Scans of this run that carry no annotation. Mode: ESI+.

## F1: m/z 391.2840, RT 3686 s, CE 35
mz,intensity
129.1320,16
136.8968,18
149.0393,46
150.0483,42
151.0593,10
166.9886,35
179.0563,11
261.2200,20
278.8538,41
280.0472,70
304.3430,14
320.1006,13
325.7125,15
330.2251,11
333.2111,15
341.0149,11
343.2583,44
356.9875,18
363.2457,9
370.1072,13
374.3013,100
375.2000,17

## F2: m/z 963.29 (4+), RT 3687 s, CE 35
mz,intensity
884.2227,5
886.9355,8
900.2086,14
921.6584,5
934.2849,5
1036.7650,15
1207.0021,29
1841.8365,7
1882.6083,6
1890.1503,11
1913.9247,11
1925.4319,5
1965.1859,8
1969.0314,29
1978.6522,80
1982.4279,5
1983.5813,7
1986.1868,14
1988.9840,19
1990.8547,12
1994.5790,100
1996.7875,77

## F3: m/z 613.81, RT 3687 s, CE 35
mz,intensity
283.1344,17
351.2153,9
352.9572,32
356.1177,40
424.9849,36
428.0327,17
439.3109,10
452.9788,15
469.7554,12
560.5917,51
568.1605,19
575.9226,68
576.9993,39
587.0706,5
595.2307,80
596.4304,100
611.3671,10

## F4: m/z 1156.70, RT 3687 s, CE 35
mz,intensity
418.7456,20
824.5398,25
841.6295,38
1047.4827,77
1060.9821,17
1078.8262,100
1083.9688,21
1095.8092,14
1106.0258,77
1118.6339,44
1146.5781,42

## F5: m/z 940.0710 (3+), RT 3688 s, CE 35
mz,intensity
704.2234,26
704.9966,8
880.5175,20
886.5916,45
887.8000,10
1227.4734,38
1228.1388,9
1308.5913,14
1309.3240,6
1909.2430,8
1916.9803,22
1919.0627,25
1948.1112,51
1952.5184,15
1956.0110,7
1960.5995,17
1964.2781,6
1977.7175,23
1985.0930,6
1986.4475,12
1989.5372,100
1994.0837,10

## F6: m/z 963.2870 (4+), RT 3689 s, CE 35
mz,intensity
742.4317,17
919.5151,19
934.0460,30
1036.6591,21
1137.1213,29
1207.1017,28
1865.7977,20
1899.5842,79
1914.7190,21
1934.3630,34
1956.1771,42
1959.9407,18
1974.4294,86
1977.3065,27
1979.4686,34
1981.5925,30
1982.2097,100
1989.2511,18
1990.3307,32
1991.9515,25
1992.5828,20
1996.9550,48

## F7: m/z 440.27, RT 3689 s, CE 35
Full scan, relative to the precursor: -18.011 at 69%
mz,intensity
221.0144,17
252.1878,18
335.1955,50
369.3602,31
384.7577,23
404.3495,28
405.4605,49
421.8109,100

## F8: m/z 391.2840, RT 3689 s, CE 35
mz,intensity
148.9194,57
149.8620,9
164.9590,9
166.9396,10
169.0666,15
180.9976,7
182.9568,5
204.8156,5
207.1238,6
215.0365,6
261.0647,26
261.8325,4
278.9021,15
280.0762,33
310.0186,6
325.0587,6
339.2456,8
343.0856,38
357.2205,30
361.1676,5
371.9171,6
374.7014,100

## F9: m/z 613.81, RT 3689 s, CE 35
mz,intensity
281.9061,9
288.3399,6
337.1277,32
353.1827,5
379.2646,5
394.0246,3
397.2016,11
436.0325,35
526.6262,16
553.4616,15
557.2042,8
559.1424,6
564.3841,19
576.2972,13
578.0012,41
583.4426,100
595.4457,60
596.5298,16
597.2747,5
605.3798,47

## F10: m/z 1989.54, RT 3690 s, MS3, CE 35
mz,intensity
1835.5017,3
1878.4526,4
1892.6165,14
1893.9148,4
1904.3164,9
1914.2417,3
1917.0916,4
1922.2090,3
1925.5791,44
1931.8940,3
1933.8406,2
1949.8533,29
1956.0027,2
1972.2124,11
1973.8284,100
1975.1790,3
1975.8362,2
1977.5500,45
1979.0386,2
1980.3040,10
1982.9226,5
1986.0686,5

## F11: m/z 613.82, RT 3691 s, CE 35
mz,intensity
317.0444,29
369.2213,8
397.1849,55
441.4564,34
477.2415,35
514.3801,41
523.4857,15
525.1640,67
527.9593,74
540.5641,8
551.2719,28
567.1607,49
568.2730,100
578.3403,62
579.0632,27
595.1496,83

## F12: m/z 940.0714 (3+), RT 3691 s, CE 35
mz,intensity
623.2701,20
704.0903,41
880.5535,42
886.5156,100
1008.6313,11
1024.5620,22
1117.9703,14
1218.7192,22
1227.5671,73
1228.4689,14
1300.1648,16
1308.5493,43
1309.4583,15
1833.8966,32
1953.3905,18
1972.1975,61
1973.1887,47
1984.9630,21
1991.8850,22
1995.6833,29
1997.1735,44
1998.1464,28

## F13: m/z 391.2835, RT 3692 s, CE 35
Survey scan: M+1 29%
mz,intensity
137.1752,17
149.0157,76
149.8149,34
164.9852,17
166.8689,74
167.8809,14
187.1987,35
205.1762,19
227.2322,13
248.7774,15
260.2007,25
261.2655,39
278.8785,46
280.3458,55
307.2795,13
311.0519,14
340.9997,15
343.2441,44
355.8412,17
356.8011,48
361.0512,24
374.3403,100

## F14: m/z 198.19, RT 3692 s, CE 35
mz,intensity
68.9678,8
71.9882,27
78.9349,8
80.9844,43
82.9723,93
95.0114,23
96.9751,100
100.1126,24
107.0050,63
109.9867,8
110.8708,35
114.0690,36
120.9881,49
124.1129,9
124.9017,28
127.9126,28
135.1064,28
137.0550,12
163.0952,36
177.9276,11
180.0118,43
186.1911,13

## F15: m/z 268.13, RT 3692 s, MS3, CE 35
mz,intensity
184.0083,2
212.0992,100
252.1259,6

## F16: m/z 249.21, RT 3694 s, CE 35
mz,intensity
116.9091,11
135.1644,2
165.0503,2
172.9430,100
175.0642,6
188.9934,3
191.0224,5
193.1963,5
203.2472,3
208.0649,2
231.0286,16
231.9250,3

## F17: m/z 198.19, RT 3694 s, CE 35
mz,intensity
68.9012,47
80.9475,33
82.8941,87
92.9198,41
95.0206,41
96.9356,100
99.9330,33
106.8600,79
108.9917,16
111.0004,57
113.9223,33
120.8651,49
124.9416,26
128.0862,32
138.0539,28
138.9859,17
142.0358,17
156.0123,35
156.8902,22
163.1429,24
170.1392,22
180.0612,91

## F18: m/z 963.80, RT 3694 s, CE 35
mz,intensity
547.8041,7
672.5657,11
742.2753,12
784.4706,8
797.6821,8
828.2990,9
834.2673,15
837.4656,9
856.9657,13
857.9142,6
862.5350,8
865.2042,12
877.7814,13
896.4273,7
900.4625,65
901.2556,19
905.9444,8
915.1068,6
919.5433,45
926.8829,7
934.2122,100
938.1230,7

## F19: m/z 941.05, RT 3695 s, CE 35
mz,intensity
616.0231,8
624.1355,7
626.3087,17
691.7650,16
697.8445,7
703.9841,52
704.8288,17
742.5266,10
762.2737,8
763.4943,25
785.5737,27
819.1449,12
831.5300,7
846.7748,15
872.7258,10
880.2738,19
881.0853,13
884.1929,16
886.5912,100
917.4499,24
922.6357,8
928.1553,12

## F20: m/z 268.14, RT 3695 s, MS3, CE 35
mz,intensity
212.0479,100
252.1787,6

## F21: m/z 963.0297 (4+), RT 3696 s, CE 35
mz,intensity
633.3770,5
742.2963,5
900.5420,10
905.6288,6
934.0177,14
984.8474,10
1025.8506,5
1036.9945,28
1137.4780,20
1138.1814,5
1207.4524,29
1349.8556,7
1852.1219,10
1908.3890,9
1917.6146,20
1944.4476,5
1971.6268,25
1981.3033,6
1983.6422,14
1987.6062,35
1996.0797,100
1998.9719,26

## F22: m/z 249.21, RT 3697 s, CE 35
mz,intensity
100.9707,7
114.9003,25
117.1368,6
140.9397,3
163.1527,2
172.8973,100
193.1170,4
203.1942,3
207.8945,5
209.0844,3
220.0580,2
221.1554,4
231.0061,23

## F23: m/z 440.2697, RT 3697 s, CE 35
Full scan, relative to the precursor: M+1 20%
mz,intensity
167.1080,32
171.0673,24
227.2699,21
265.7617,29
277.1693,12
285.0491,13
294.9465,17
309.2108,40
310.2301,24
337.8862,18
351.3814,36
364.8804,19
373.3295,15
376.2706,37
387.1435,27
394.3011,12
396.1426,25
403.9932,28
404.8883,13
421.4694,53
422.3227,100
431.3327,40

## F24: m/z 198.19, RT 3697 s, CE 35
mz,intensity
68.9088,33
72.0121,26
81.0311,16
82.9602,92
84.8835,22
86.0043,53
92.9306,30
94.9355,46
97.0511,100
100.0070,59
107.0529,60
111.0618,40
114.0344,30
120.9999,100
123.0340,17
124.8466,75
135.0634,31
151.9804,16
163.0853,19
170.1604,23
180.1402,60
180.9935,18

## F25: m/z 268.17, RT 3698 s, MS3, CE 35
mz,intensity
212.0779,100
252.1362,5

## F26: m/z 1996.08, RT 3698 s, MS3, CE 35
mz,intensity
1841.1389,5
1879.3064,7
1888.4343,4
1893.9163,2
1895.7820,2
1934.0078,4
1945.5588,3
1953.0027,3
1955.7222,3
1957.6733,19
1960.1101,5
1960.7542,5
1964.4299,8
1968.9524,5
1973.9451,34
1976.1062,14
1979.3831,2
1981.0747,42
1981.6990,2
1982.7336,9
1989.4929,13
1992.0918,100

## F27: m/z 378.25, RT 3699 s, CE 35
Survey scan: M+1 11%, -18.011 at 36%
mz,intensity
133.0728,16
140.9612,18
151.0507,40
153.0040,15
155.0676,14
157.1173,39
175.1598,17
177.0134,22
188.8888,19
194.9547,34
207.0680,18
216.0115,18
262.1057,20
262.8662,29
289.1089,24
318.1601,26
329.3545,44
332.0323,15
337.1176,35
342.8665,37
360.0525,54
361.0791,100

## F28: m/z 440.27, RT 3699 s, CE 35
mz,intensity
207.1336,16
218.1360,12
235.1655,12
311.3488,15
325.3997,15
346.2073,17
351.6909,47
353.3275,62
357.3330,34
361.1498,41
363.2295,26
376.4101,26
380.3886,14
381.1696,13
387.0102,52
394.3345,18
396.1821,24
398.3306,15
421.5056,36
422.3925,100
423.2548,87
424.4185,37

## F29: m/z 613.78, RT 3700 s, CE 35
mz,intensity
205.2544,27
208.9964,18
267.1497,53
278.3434,54
301.1862,52
397.9600,42
407.6708,62
432.9434,35
466.6641,29
481.0568,30
483.1633,66
493.1277,51
500.4550,32
515.8475,32
537.4548,66
539.3345,100
569.1246,25
578.0267,29
586.2649,67
595.1764,28
596.6899,98
600.8823,42

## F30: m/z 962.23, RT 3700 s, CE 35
mz,intensity
389.3057,32
410.3266,30
555.2929,18
742.7480,46
790.5637,20
835.7241,8
903.5198,45
918.7442,15
926.5270,33
937.8284,100
941.6578,24
946.7393,33

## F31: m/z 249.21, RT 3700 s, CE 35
mz,intensity
101.0379,6
116.8429,4
158.8937,3
172.9908,100
174.9099,4
184.9375,2
189.1885,3
190.9603,2
203.0562,2
221.0461,6
225.7634,4
231.1597,20

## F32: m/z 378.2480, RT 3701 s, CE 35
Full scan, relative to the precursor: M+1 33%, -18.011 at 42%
mz,intensity
123.1350,7
126.9742,7
131.1071,6
137.1147,12
138.9730,6
142.1613,7
145.0814,14
159.0517,9
195.9543,6
202.9551,6
266.2485,8
271.1888,8
288.8147,24
291.3641,12
304.0906,6
313.2610,17
319.3121,9
329.0873,29
334.2109,18
343.3120,9
360.1020,100
361.1560,96

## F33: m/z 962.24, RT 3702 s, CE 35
mz,intensity
294.2811,14
324.2625,18
341.0813,17
346.0370,19
436.6513,3
507.8669,18
655.3859,8
683.4799,6
828.1036,10
851.8868,18
864.2814,9
869.6251,14
917.9767,100
940.6436,11
941.9321,11
943.2214,38
944.2761,12

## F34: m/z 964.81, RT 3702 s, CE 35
mz,intensity
490.2551,17
864.4703,16
910.4562,100
920.1483,18
953.3929,54

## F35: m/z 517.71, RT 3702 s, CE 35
mz,intensity
197.0866,12
302.0129,11
319.1777,14
337.1044,12
340.3643,14
387.1014,18
400.2278,100
411.1910,8
416.9050,16
427.1760,8
441.2568,9
452.2303,11
456.4979,12
460.9828,57
463.1875,25
472.1722,24
478.4452,43
482.4143,54
499.3569,38
500.2059,35
508.3998,10
510.9493,12

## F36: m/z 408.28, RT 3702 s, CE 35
mz,intensity
132.9697,9
154.9443,40
202.8930,17
263.1878,22
267.1846,19
273.1426,10
287.0169,12
295.1827,8
315.0794,23
331.6674,15
337.2662,19
348.1758,24
358.9518,47
361.1855,17
361.9594,16
366.9290,11
372.1928,34
373.3520,13
380.2295,12
390.3601,89
391.4427,100
397.4195,29

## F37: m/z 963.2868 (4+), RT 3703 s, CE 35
mz,intensity
867.4131,7
900.3912,10
919.4303,10
926.9556,8
934.2321,54
938.0312,16
984.9856,15
1037.0696,15
1137.4177,34
1174.4160,9
1207.1809,46
1293.3662,12
1896.6639,8
1900.4906,16
1950.8505,11
1960.8400,8
1973.2159,7
1978.3124,12
1979.2727,43
1986.1853,51
1987.2585,100
1998.5052,7

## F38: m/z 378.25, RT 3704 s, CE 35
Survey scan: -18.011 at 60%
mz,intensity
122.9842,13
135.0396,12
149.0934,11
151.0522,8
152.9202,23
163.1191,10
176.8652,10
191.0986,12
197.0861,11
205.1270,14
215.2063,10
242.9042,8
284.8359,11
290.1306,10
317.9886,8
320.0643,10
329.1743,41
342.3605,34
343.1347,62
346.7914,27
360.0926,83
361.1767,100

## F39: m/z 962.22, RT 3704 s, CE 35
mz,intensity
380.7161,100
409.6903,56
641.5265,19
654.4662,25
693.4471,92
888.9723,87
915.1352,37
943.2181,49

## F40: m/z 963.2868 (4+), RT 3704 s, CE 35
mz,intensity
901.0089,36
919.5191,33
934.1396,88
1036.8196,24
1137.2837,84
1207.2778,76
1839.1373,24
1882.1627,21
1890.9113,24
1930.5421,39
1936.6259,22
1954.0363,23
1954.9348,51
1973.8136,40
1974.6154,31
1981.2795,64
1982.3385,20
1990.2701,28
1991.7443,75
1992.5925,22
1996.0236,100
1999.3727,25

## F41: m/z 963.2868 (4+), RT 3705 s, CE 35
mz,intensity
732.0551,10
900.6219,40
919.1415,10
927.1068,19
929.7702,10
934.3849,60
985.4043,18
1037.1628,36
1131.5784,11
1137.6687,36
1207.5021,100
1378.9471,22
1884.5187,11
1908.1785,12
1932.8680,16
1934.0251,25
1940.7200,10
1948.1478,43
1954.8152,10
1961.2013,12
1968.1537,12
1975.1893,22

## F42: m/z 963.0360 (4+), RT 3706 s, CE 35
mz,intensity
900.3429,20
919.4952,14
934.0753,83
1036.9253,14
1094.7932,11
1137.0635,14
1195.1287,10
1207.3490,27
1350.0277,8
1905.8761,9
1909.1190,23
1919.3147,10
1959.9700,11
1965.1232,8
1972.0001,11
1974.1620,27
1976.7146,14
1991.6725,64
1992.7941,17
1993.7133,79
1996.8905,100
1997.8611,14

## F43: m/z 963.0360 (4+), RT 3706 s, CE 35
mz,intensity
900.2575,5
1086.2479,8
1207.1077,6
1794.8409,4
1908.1453,4
1913.0731,2
1933.6990,29
1944.6145,3
1961.0897,3
1963.8395,33
1965.5040,3
1967.3690,5
1969.9143,7
1972.4674,2
1983.1117,100
1987.0936,54
1991.1853,24
1992.0277,7
1994.6257,39
1996.7098,63
1997.5770,4
1999.3328,3

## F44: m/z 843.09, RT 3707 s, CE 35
mz,intensity
563.2613,78
640.8969,40
657.2466,100
728.2186,40
796.9059,75

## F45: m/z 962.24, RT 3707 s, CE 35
mz,intensity
325.6732,14
582.2048,23
802.1154,49
850.8526,11
913.0169,100

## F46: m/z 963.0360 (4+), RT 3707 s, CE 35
mz,intensity
754.3961,26
900.7025,59
905.5790,34
919.8019,45
934.0681,78
1036.7357,44
1037.4314,22
1094.9990,27
1137.1133,53
1207.4264,100
1293.6066,26
1378.8495,21
1837.7740,22
1912.9908,56
1918.0769,63
1936.3572,22
1940.4519,49
1945.1464,22
1950.4240,26
1986.0154,41
1997.8333,63
1999.1862,23

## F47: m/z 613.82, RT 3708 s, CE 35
mz,intensity
180.0701,13
301.1160,29
363.2945,5
408.8026,12
424.2380,8
447.0846,11
496.1755,13
502.9912,51
514.7551,21
523.3889,15
536.8790,5
552.9904,25
568.4368,5
569.2259,10
572.8939,16
577.5081,6
582.7734,35
586.7589,6
595.4990,100
596.2124,38
599.8211,6
604.2661,30

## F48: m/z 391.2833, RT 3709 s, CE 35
mz,intensity
133.1070,23
147.0045,14
149.0271,72
149.9790,69
155.1241,42
162.9742,14
166.8718,24
168.0781,19
185.0845,18
187.0536,15
261.0481,48
262.0284,15
279.0836,36
280.0587,47
289.0521,23
292.2754,16
332.7031,14
343.0146,40
351.0076,22
357.2720,18
374.2597,100
375.2110,34

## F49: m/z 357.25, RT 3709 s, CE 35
mz,intensity
247.3103,2
256.9682,2
263.2879,3
269.0149,2
303.3257,4
311.3297,3
316.0644,7
321.2479,10
339.3401,100
340.2972,3
345.7037,2

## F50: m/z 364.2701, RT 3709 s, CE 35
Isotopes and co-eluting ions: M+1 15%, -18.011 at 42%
mz,intensity
105.9327,3
120.8860,5
137.0703,4
179.0413,5
184.8463,3
207.2070,3
257.0554,3
259.2173,5
266.1661,5
267.8960,5
276.1611,6
279.2256,5
285.2844,5
290.3046,4
305.2301,53
315.2792,15
318.1095,8
319.7167,3
323.2130,7
340.9894,7
346.1803,100
347.0706,53

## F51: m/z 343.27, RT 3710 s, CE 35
mz,intensity
255.1792,2
307.7014,3
325.2962,100
326.0542,3

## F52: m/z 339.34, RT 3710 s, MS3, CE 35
mz,intensity
106.8044,3
123.0436,5
130.9807,4
133.3026,5
135.1493,4
147.1552,9
160.8547,6
187.1974,4
211.1725,9
213.3904,4
241.1465,3
243.3451,3
245.3183,8
267.1533,3
269.1479,2
297.2600,6
303.4356,6
321.3536,100

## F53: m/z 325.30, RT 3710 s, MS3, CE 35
mz,intensity
109.2307,3
116.7827,5
123.0641,3
134.9436,7
137.0576,3
167.1564,4
169.1353,8
172.9914,10
183.1095,6
185.0400,4
202.7769,3
210.5093,4
223.1425,3
224.9623,8
228.9768,2
247.4398,23
249.4118,3
252.9200,3
255.0099,2
265.3365,2
279.2473,4
307.3083,100

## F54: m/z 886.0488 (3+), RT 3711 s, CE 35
mz,intensity
613.7328,7
762.4492,7
1003.6157,8
1226.9670,13
1227.6993,8
1867.0052,60
1872.2903,10
1915.0881,17
1916.8778,9
1917.4840,7
1956.9738,50
1967.3590,15
1969.3187,9
1974.8752,18
1981.2820,10
1984.1648,25
1984.7836,31
1989.9651,13
1991.5530,14
1992.7804,100
1996.8663,13
1997.8308,8

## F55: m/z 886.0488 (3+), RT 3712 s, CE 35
mz,intensity
493.8052,12
502.1778,10
622.9260,19
703.9537,38
762.3419,15
927.0620,22
1029.1743,16
1158.5769,9
1218.7595,20
1227.2900,100
1228.0743,31
1250.5527,25
1298.1200,10
1892.8278,13
1942.2997,14
1951.7035,13
1968.4583,26
1976.1531,14
1979.0909,44
1980.0250,19
1982.8663,17
1998.0789,14

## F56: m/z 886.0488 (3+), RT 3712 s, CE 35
mz,intensity
622.9679,14
703.7653,17
762.2473,16
947.9833,15
1002.2544,13
1218.1320,23
1227.0706,48
1244.7134,15
1855.9128,23
1905.4504,50
1912.9242,29
1947.0189,19
1949.4445,20
1957.9543,19
1972.6298,19
1973.3180,21
1981.5828,100
1983.5178,16
1987.3357,16
1988.0658,32
1991.2830,26
1993.1974,53

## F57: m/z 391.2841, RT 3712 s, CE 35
mz,intensity
148.8993,100
149.9522,28
160.9175,15
167.0645,14
179.0313,12
194.9471,11
197.1387,19
206.9198,14
211.0450,11
229.0383,11
260.9810,17
261.7974,13
279.0802,38
279.9830,68
297.0390,11
333.1667,16
343.3213,48
346.3982,19
351.9597,25
356.9504,35
374.2444,46
375.1167,17

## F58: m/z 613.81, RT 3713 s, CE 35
mz,intensity
321.3913,21
353.1297,22
376.7905,12
385.2003,5
393.2096,23
470.8163,6
471.4265,13
492.4528,21
508.2843,5
513.3278,14
517.2009,7
519.2225,10
526.1283,8
532.3509,9
539.4919,17
555.4280,22
577.0250,85
595.2471,100
602.2413,41

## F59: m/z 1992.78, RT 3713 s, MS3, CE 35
mz,intensity
1851.4524,66
1858.6753,23
1914.9949,21
1921.8591,33
1925.0686,11
1929.7295,14
1935.9866,11
1942.9592,14
1946.3120,11
1948.2078,10
1965.8845,20
1967.4514,14
1970.3013,41
1973.8589,19
1976.6980,18
1978.8469,17
1979.5664,93
1982.3582,26
1984.4866,14
1986.5032,100
1987.2209,73
1990.3660,58

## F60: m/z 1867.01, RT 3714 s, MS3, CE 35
mz,intensity
600.3378,3
681.1983,3
1780.1123,6
1799.9218,6
1823.8583,3
1828.0756,3
1834.0668,10
1852.8431,100

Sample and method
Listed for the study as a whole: food metagenome, blank sample
MS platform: LTQ-FT (Thermo Fisher Scientific)
This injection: food: Yogurt; organism: food metagenome
Dataset: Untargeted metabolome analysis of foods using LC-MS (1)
